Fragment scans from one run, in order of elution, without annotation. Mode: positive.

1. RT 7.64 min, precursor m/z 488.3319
49.9872: 21%; 146.8536: 23%;
153.0973: 29%; 165.1737: 30%;
205.1543: 24%; 218.1627: 29%;
226.9582: 23%; 229.0883: 23%;
231.0991: 27%; 235.1300: 22%;
252.1471: 21%; 277.0667: 28%;
281.9304: 26%; 285.1852: 23%;
335.2934: 27%; 399.2717: 22%;
410.7852: 21%; 419.3576: 23%;
423.2977: 49%; 453.3760: 24%;
467.1038: 30%; 468.3742: 23%;
469.3048: 32%; 485.3261: 44%;
485.3607: 43%; 486.3314: 36%;
486.3459: 76%; 488.3365: 100%

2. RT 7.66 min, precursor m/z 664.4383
127.0780: 2%; 171.1092: 2%;
189.1605: 2%; 211.0946: 3%;
251.1260: 2%; 252.8074: 3%;
293.1006: 3%; 293.1466: 2%;
293.2062: 2%; 305.9749: 2%;
330.0560: 3%; 380.3028: 2%;
406.1994: 3%; 411.3294: 2%;
435.3126: 3%; 471.1653: 2%;
477.3318: 4%; 507.3363: 3%;
554.7578: 2%; 628.9614: 3%;
644.4053: 3%; 647.4488: 2%;
660.7769: 3%; 661.3618: 5%;
661.4662: 11%; 662.3826: 5%;
662.4576: 8%; 664.4373: 100%

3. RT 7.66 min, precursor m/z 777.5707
113.0686: 3%; 125.0974: 2%;
135.1120: 2%; 149.1132: 3%;
163.0999: 3%; 201.1185: 3%;
218.9476: 3%; 223.0893: 5%;
254.1181: 2%; 255.1875: 3%;
257.1353: 2%; 269.2290: 2%;
284.9165: 2%; 290.1023: 3%;
398.7354: 3%; 407.2421: 3%;
485.2716: 5%; 549.3752: 2%;
562.3665: 3%; 577.4193: 3%;
585.3690: 3%; 664.9398: 4%;
679.4579: 3%; 686.9477: 3%;
718.4738: 3%; 774.5342: 5%;
775.5272: 7%; 777.5705: 100%

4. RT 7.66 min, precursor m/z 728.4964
175.1279: 4%; 204.1274: 4%;
220.7964: 4%; 250.8635: 4%;
256.9695: 4%; 268.1172: 5%;
367.2893: 4%; 387.2494: 5%;
455.2324: 4%; 502.7468: 4%;
570.3500: 4%; 642.4280: 5%;
642.9393: 4%; 663.4629: 4%;
664.9379: 6%; 671.6483: 4%;
687.2500: 5%; 695.9729: 4%;
701.2341: 4%; 717.5093: 4%;
724.4757: 7%; 725.5061: 10%;
725.5774: 8%; 725.8282: 14%;
726.1632: 6%; 726.5080: 9%;
726.8370: 4%; 728.4960: 100%

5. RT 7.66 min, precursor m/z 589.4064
109.1096: 12%; 111.0436: 12%;
119.0850: 11%; 135.1143: 11%;
197.0837: 21%; 213.1662: 11%;
226.1172: 11%; 235.1066: 11%;
241.0713: 11%; 241.1516: 12%;
252.8844: 11%; 277.2223: 13%;
281.1596: 14%; 291.1851: 16%;
294.2081: 11%; 311.2884: 12%;
315.1686: 13%; 319.1827: 13%;
327.8308: 12%; 331.1603: 11%;
333.1684: 28%; 334.1739: 17%;
335.1808: 16%; 335.2278: 14%;
342.9098: 11%; 587.3884: 30%;
587.4568: 15%; 589.4078: 100%

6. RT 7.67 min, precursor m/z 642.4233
172.1356: 2%; 183.0985: 2%;
239.1763: 2%; 259.1649: 2%;
293.2130: 2%; 306.3716: 2%;
310.7238: 2%; 317.1745: 7%;
318.1893: 3%; 349.2132: 2%;
369.1532: 2%; 373.2697: 2%;
400.3373: 2%; 411.2205: 2%;
413.3888: 2%; 413.4211: 2%;
455.3512: 2%; 460.3550: 2%;
486.3718: 2%; 555.8394: 2%;
575.4189: 2%; 617.8745: 2%;
617.9586: 2%; 634.7446: 2%;
639.4418: 3%; 640.4333: 3%;
640.5079: 3%; 642.4226: 100%

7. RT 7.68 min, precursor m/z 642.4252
129.0179: 1%; 197.0813: 3%;
201.1696: 2%; 261.1063: 2%;
284.2729: 2%; 288.1687: 2%;
315.1814: 2%; 317.1724: 15%;
318.1772: 4%; 318.2109: 2%;
319.1932: 2%; 345.1994: 2%;
347.2259: 3%; 353.3060: 2%;
357.1024: 2%; 362.2389: 2%;
405.2348: 2%; 406.1240: 2%;
429.7778: 2%; 444.4155: 2%;
453.7579: 2%; 532.2827: 2%;
535.3353: 2%; 537.4124: 2%;
546.4996: 2%; 589.5054: 2%;
639.4481: 5%; 642.4232: 100%

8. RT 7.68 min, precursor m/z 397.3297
67.9460: 8%; 93.0715: 7%;
105.0684: 6%; 115.0566: 10%;
116.9500: 7%; 119.0864: 8%;
121.1010: 9%; 128.0575: 6%;
133.1019: 8%; 162.8996: 5%;
163.1459: 7%; 171.1147: 7%;
179.1005: 7%; 201.1301: 10%;
243.2099: 7%; 253.1938: 11%;
264.9556: 5%; 265.1855: 9%;
269.2324: 8%; 285.2495: 6%;
293.8643: 5%; 316.3192: 7%;
317.2819: 6%; 318.2035: 9%;
329.1108: 10%; 329.2429: 7%;
383.3966: 5%; 397.3304: 100%

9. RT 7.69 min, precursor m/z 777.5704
93.0658: 8%; 149.0623: 8%;
184.0711: 9%; 257.1166: 8%;
283.0773: 8%; 325.1940: 11%;
367.2201: 7%; 437.3367: 7%;
463.3454: 9%; 485.3230: 8%;
505.3289: 8%; 517.2944: 9%;
519.2922: 13%; 533.4019: 9%;
563.4291: 9%; 578.3812: 7%;
619.4450: 9%; 620.4023: 10%;
620.9101: 10%; 631.4320: 8%;
648.4511: 12%; 658.3835: 7%;
773.8796: 8%; 774.3745: 13%;
774.5260: 12%; 775.4542: 12%;
775.5264: 43%; 777.5719: 100%

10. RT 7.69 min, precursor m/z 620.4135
107.0837: 2%; 123.0797: 2%;
125.0532: 2%; 153.1074: 2%;
201.1104: 2%; 218.2101: 2%;
233.1506: 2%; 261.1523: 3%;
265.1531: 2%; 303.1956: 2%;
346.8322: 2%; 361.1974: 2%;
407.3351: 2%; 415.2920: 2%;
420.0183: 2%; 501.3576: 2%;
505.3621: 2%; 522.0803: 2%;
541.8562: 2%; 571.3820: 2%;
575.4295: 2%; 617.3627: 3%;
617.4385: 11%; 618.4395: 6%;
618.5043: 3%; 618.7140: 2%;
618.7695: 2%; 620.4113: 100%

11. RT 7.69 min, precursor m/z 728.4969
193.0791: 6%; 249.1567: 6%;
290.8722: 7%; 329.2455: 16%;
365.1307: 7%; 401.2224: 7%;
408.2547: 6%; 423.3028: 7%;
510.3516: 7%; 513.3839: 6%;
521.3444: 8%; 579.4290: 6%;
620.9193: 6%; 659.4219: 6%;
669.5794: 7%; 671.4949: 8%;
685.4327: 11%; 706.2098: 7%;
713.4854: 6%; 725.5058: 26%;
725.8264: 22%; 725.9620: 6%;
726.1384: 13%; 726.1545: 6%;
726.1705: 8%; 726.2584: 12%;
726.4949: 11%; 728.4975: 100%

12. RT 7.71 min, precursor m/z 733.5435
109.0809: 2%; 151.1088: 2%;
163.0699: 2%; 179.1034: 2%;
265.1502: 3%; 267.1161: 2%;
278.1499: 2%; 307.1928: 2%;
319.8982: 2%; 333.1753: 2%;
349.1920: 2%; 405.2194: 2%;
433.2565: 2%; 449.2207: 2%;
449.3372: 2%; 480.2724: 2%;
577.3988: 2%; 672.4340: 2%;
673.4495: 2%; 729.5020: 3%;
729.9904: 2%; 730.3492: 2%;
730.4614: 2%; 730.5176: 2%;
730.5266: 2%; 731.4741: 6%;
731.5170: 5%; 733.5436: 100%

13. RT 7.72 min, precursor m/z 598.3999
87.0450: 1%; 109.0725: 2%;
153.0953: 2%; 195.0600: 1%;
228.1828: 1%; 316.2346: 2%;
317.1729: 2%; 329.2460: 1%;
337.1576: 2%; 365.1315: 2%;
391.2711: 2%; 395.3656: 2%;
399.2649: 1%; 405.4435: 1%;
409.3601: 3%; 415.2803: 2%;
423.3263: 2%; 454.3262: 1%;
463.2023: 1%; 522.4626: 1%;
529.3873: 2%; 531.9000: 2%;
533.3734: 2%; 595.4355: 2%;
595.7411: 2%; 596.4344: 3%;
596.5956: 2%; 598.3995: 100%

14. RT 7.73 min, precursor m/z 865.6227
126.0627: 4%; 150.0693: 3%;
223.1108: 4%; 265.9668: 4%;
293.1186: 4%; 311.2472: 3%;
337.1941: 6%; 357.2670: 8%;
395.1828: 6%; 401.2879: 4%;
417.2817: 6%; 437.3317: 7%;
439.3212: 4%; 449.3226: 9%;
461.2993: 4%; 489.3349: 9%;
490.3282: 4%; 505.3391: 4%;
505.3776: 4%; 533.3636: 6%;
549.3711: 7%; 550.3763: 5%;
577.3958: 8%; 861.5419: 6%;
862.6146: 8%; 862.9138: 3%;
863.6060: 8%; 865.6209: 100%

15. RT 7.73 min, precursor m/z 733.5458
129.0542: 3%; 166.0980: 3%;
169.0894: 4%; 221.1104: 3%;
229.1661: 6%; 233.0773: 3%;
251.1163: 5%; 265.1113: 3%;
279.1202: 4%; 309.1423: 4%;
349.2217: 4%; 371.2186: 4%;
447.3496: 4%; 550.3655: 3%;
557.3947: 3%; 576.3893: 3%;
576.4472: 4%; 642.3896: 4%;
644.9323: 4%; 703.9666: 4%;
729.4648: 8%; 729.5071: 4%;
730.3520: 5%; 731.0295: 3%;
731.1640: 4%; 731.3575: 5%;
731.5026: 13%; 733.5446: 100%

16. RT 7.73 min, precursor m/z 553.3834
211.0934: 3%; 216.9198: 2%;
233.1569: 2%; 240.8436: 2%;
267.1204: 3%; 317.1707: 2%;
341.3058: 3%; 364.0848: 2%;
419.8639: 2%; 449.3277: 2%;
450.3410: 2%; 491.3502: 2%;
524.7195: 2%; 528.7768: 2%;
542.8433: 2%; 550.3801: 7%;
551.3924: 71%; 553.3841: 100%

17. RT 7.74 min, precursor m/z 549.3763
95.1163: 10%; 121.0608: 10%;
125.0934: 10%; 153.0953: 11%;
191.0977: 12%; 209.0829: 15%;
211.0975: 19%; 247.0365: 10%;
263.1270: 11%; 265.1081: 11%;
267.1155: 18%; 291.1574: 10%;
317.1808: 10%; 319.1887: 10%;
329.1906: 10%; 341.2910: 15%;
341.3161: 17%; 349.2031: 11%;
376.7909: 11%; 396.2983: 10%;
398.2523: 11%; 407.7692: 10%;
497.1505: 14%; 501.9728: 12%;
533.3635: 15%; 545.2026: 10%;
547.3927: 36%; 549.3737: 100%

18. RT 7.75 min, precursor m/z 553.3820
163.0744: 1%; 209.0879: 1%;
211.0954: 4%; 212.0925: 1%;
235.9213: 1%; 268.1247: 2%;
341.2993: 2%; 363.2834: 1%;
427.3028: 1%; 479.3736: 1%;
487.3940: 1%; 490.8286: 1%;
526.5231: 1%; 531.1784: 1%;
545.9825: 1%; 550.0557: 1%;
550.3815: 2%; 550.4523: 1%;
551.3922: 41%; 553.3814: 100%

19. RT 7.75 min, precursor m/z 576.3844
157.0792: 2%; 174.0952: 2%;
183.8873: 2%; 225.1642: 2%;
233.0778: 3%; 253.1679: 2%;
317.1755: 3%; 318.1496: 2%;
318.1795: 2%; 319.1964: 2%;
321.1431: 2%; 365.1391: 3%;
381.2300: 2%; 433.2756: 2%;
441.2092: 2%; 448.5238: 2%;
455.3128: 3%; 459.3016: 2%;
477.3508: 2%; 507.3596: 7%;
515.3446: 2%; 526.6965: 2%;
556.6466: 2%; 573.3756: 10%;
574.3867: 12%; 574.4621: 3%;
574.8071: 2%; 576.3841: 100%

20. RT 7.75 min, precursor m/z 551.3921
119.0927: 7%; 119.9580: 8%;
126.0958: 7%; 140.0872: 7%;
165.1301: 6%; 195.1371: 8%;
196.9999: 7%; 197.1171: 6%;
199.1548: 7%; 207.1843: 8%;
209.0784: 6%; 221.1303: 7%;
245.0955: 7%; 272.1567: 6%;
274.1779: 6%; 331.2130: 7%;
375.8369: 7%; 413.2512: 10%;
416.2885: 6%; 479.2495: 6%;
493.3342: 6%; 508.3354: 6%;
516.2885: 6%; 533.8491: 6%;
534.3592: 6%; 547.0564: 6%;
549.3731: 35%; 551.3901: 100%

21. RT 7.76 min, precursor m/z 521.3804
95.0810: 13%; 109.1008: 7%;
184.8880: 9%; 203.0860: 8%;
209.1142: 35%; 219.1388: 7%;
228.8042: 7%; 239.7947: 6%;
243.1594: 7%; 246.1145: 6%;
249.1028: 6%; 249.1907: 6%;
257.2531: 6%; 265.1409: 13%;
270.3129: 7%; 279.1458: 6%;
299.1573: 9%; 313.2716: 10%;
313.2969: 8%; 321.9918: 8%;
355.4164: 7%; 416.1709: 9%;
451.4302: 7%; 453.3416: 7%;
463.3545: 6%; 518.2830: 7%;
519.3683: 44%; 521.3798: 100%

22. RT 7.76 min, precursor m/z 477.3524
73.9647: 5%; 125.0652: 9%;
135.0435: 8%; 147.0681: 8%;
153.0542: 16%; 167.0371: 6%;
171.0659: 7%; 211.1184: 7%;
223.1308: 8%; 235.1340: 6%;
248.1934: 6%; 253.0682: 7%;
291.1870: 8%; 297.2549: 5%;
305.1753: 12%; 361.2736: 11%;
365.1863: 7%; 366.1963: 8%;
374.4041: 7%; 397.3309: 6%;
413.2754: 6%; 416.3656: 5%;
417.2978: 6%; 463.9457: 9%;
467.8301: 5%; 474.3300: 6%;
475.3247: 25%; 477.3535: 100%

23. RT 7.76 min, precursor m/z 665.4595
95.0539: 7%; 125.0952: 7%;
171.1027: 8%; 189.9114: 7%;
205.0944: 7%; 209.0758: 8%;
209.1367: 7%; 211.0985: 10%;
212.0990: 7%; 214.0904: 7%;
219.0546: 7%; 226.9551: 8%;
227.1768: 7%; 247.1669: 7%;
283.2671: 7%; 292.1821: 8%;
311.2930: 7%; 327.0678: 7%;
329.2508: 7%; 344.2809: 7%;
403.3028: 8%; 407.2144: 8%;
505.3453: 7%; 553.3907: 7%;
651.5524: 8%; 661.4675: 13%;
663.4691: 59%; 665.4629: 100%

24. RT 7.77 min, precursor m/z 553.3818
169.1221: 1%; 211.0997: 1%;
216.9236: 1%; 489.7975: 1%;
519.3738: 1%; 520.1218: 1%;
545.6518: 1%; 546.9578: 1%;
550.3787: 1%; 550.4097: 1%;
550.6265: 1%; 550.6887: 1%;
551.3870: 6%; 553.3813: 100%

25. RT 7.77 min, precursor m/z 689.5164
109.1031: 1%; 137.0673: 1%;
149.1370: 1%; 170.9450: 1%;
190.1002: 1%; 199.1096: 2%;
233.0705: 2%; 249.1103: 3%;
291.1526: 1%; 305.9778: 2%;
312.1830: 1%; 333.1636: 2%;
347.2347: 1%; 348.8856: 1%;
387.2595: 1%; 389.2314: 2%;
403.2398: 2%; 433.2173: 2%;
449.3405: 1%; 533.3756: 3%;
645.4796: 1%; 650.3540: 1%;
668.1266: 2%; 671.4474: 1%;
686.3148: 1%; 687.3191: 2%;
687.4634: 4%; 689.5132: 100%

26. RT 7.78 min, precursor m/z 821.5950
335.1774: 4%; 357.2595: 3%;
358.2564: 3%; 365.1474: 2%;
374.2537: 2%; 401.2876: 5%;
402.2805: 2%; 417.2723: 5%;
418.2864: 2%; 445.3080: 3%;
445.3593: 3%; 461.3071: 4%;
462.3115: 2%; 472.3465: 2%;
487.3177: 3%; 489.3422: 5%;
505.3319: 4%; 533.3730: 3%;
534.3624: 2%; 563.4127: 2%;
673.5047: 2%; 750.7383: 2%;
754.5582: 3%; 778.7385: 2%;
818.5573: 4%; 819.0891: 2%;
819.5605: 6%; 821.5936: 100%

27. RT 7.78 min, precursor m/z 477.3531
45.9511: 8%; 95.0828: 10%;
101.0169: 8%; 109.9126: 9%;
115.0541: 7%; 119.0860: 9%;
122.1414: 12%; 153.0501: 9%;
191.1297: 9%; 193.0894: 9%;
215.0950: 8%; 219.1002: 8%;
225.9583: 9%; 233.1223: 11%;
261.9626: 8%; 269.2118: 8%;
287.7256: 12%; 305.9499: 8%;
313.1992: 7%; 313.2626: 8%;
343.2259: 9%; 366.1903: 10%;
383.1732: 8%; 389.2892: 8%;
404.8651: 8%; 475.2651: 11%;
475.3358: 13%; 477.3533: 100%

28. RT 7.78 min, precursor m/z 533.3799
73.0456: 6%; 111.0769: 6%;
116.9667: 6%; 179.0625: 6%;
191.0225: 6%; 191.8947: 7%;
195.1014: 7%; 203.1792: 6%;
213.0845: 7%; 221.1181: 9%;
232.7521: 6%; 235.2098: 8%;
249.1123: 7%; 251.1193: 20%;
252.1297: 8%; 255.1234: 7%;
265.1747: 6%; 270.1751: 8%;
282.2705: 7%; 382.4106: 8%;
419.7762: 6%; 449.3405: 7%;
485.3627: 7%; 493.3687: 8%;
511.0057: 6%; 515.3780: 6%;
531.3663: 28%; 533.3782: 100%

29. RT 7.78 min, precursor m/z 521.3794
119.1359: 11%; 123.0461: 10%;
137.0649: 16%; 151.0518: 11%;
153.0921: 12%; 169.8470: 14%;
209.1109: 15%; 219.1385: 10%;
219.2150: 14%; 237.1473: 11%;
239.0927: 11%; 239.1174: 11%;
257.2463: 11%; 306.8619: 10%;
329.1817: 11%; 339.2257: 12%;
389.1637: 11%; 451.3336: 13%;
454.3430: 10%; 460.7040: 13%;
469.3446: 13%; 483.3539: 10%;
486.4366: 17%; 494.7079: 12%;
517.1375: 18%; 518.3682: 12%;
519.3621: 100%; 521.3804: 60%

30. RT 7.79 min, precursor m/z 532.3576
145.0635: 2%; 193.1279: 2%;
195.0992: 9%; 226.9502: 2%;
231.0947: 2%; 233.1131: 2%;
246.3106: 2%; 247.2415: 2%;
251.1234: 8%; 272.1003: 2%;
273.1148: 2%; 275.1279: 3%;
275.1628: 3%; 277.1462: 3%;
290.7830: 2%; 303.2358: 2%;
305.1697: 2%; 339.2857: 3%;
463.3314: 3%; 467.2529: 2%;
487.3206: 4%; 490.3387: 2%;
494.3362: 2%; 513.9045: 2%;
515.3723: 3%; 517.3542: 2%;
529.3917: 3%; 532.3559: 100%

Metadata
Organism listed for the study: Homo sapiens
Instrument: maXis
Preparation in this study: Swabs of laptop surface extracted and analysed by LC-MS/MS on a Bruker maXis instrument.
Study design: Swab samples were collected from a laptop surface and analysed by LC-MS/MS to profile surface chemistry.
Material: laptop surface swab
Setting: laptop surface
Project: laptop v3
Repository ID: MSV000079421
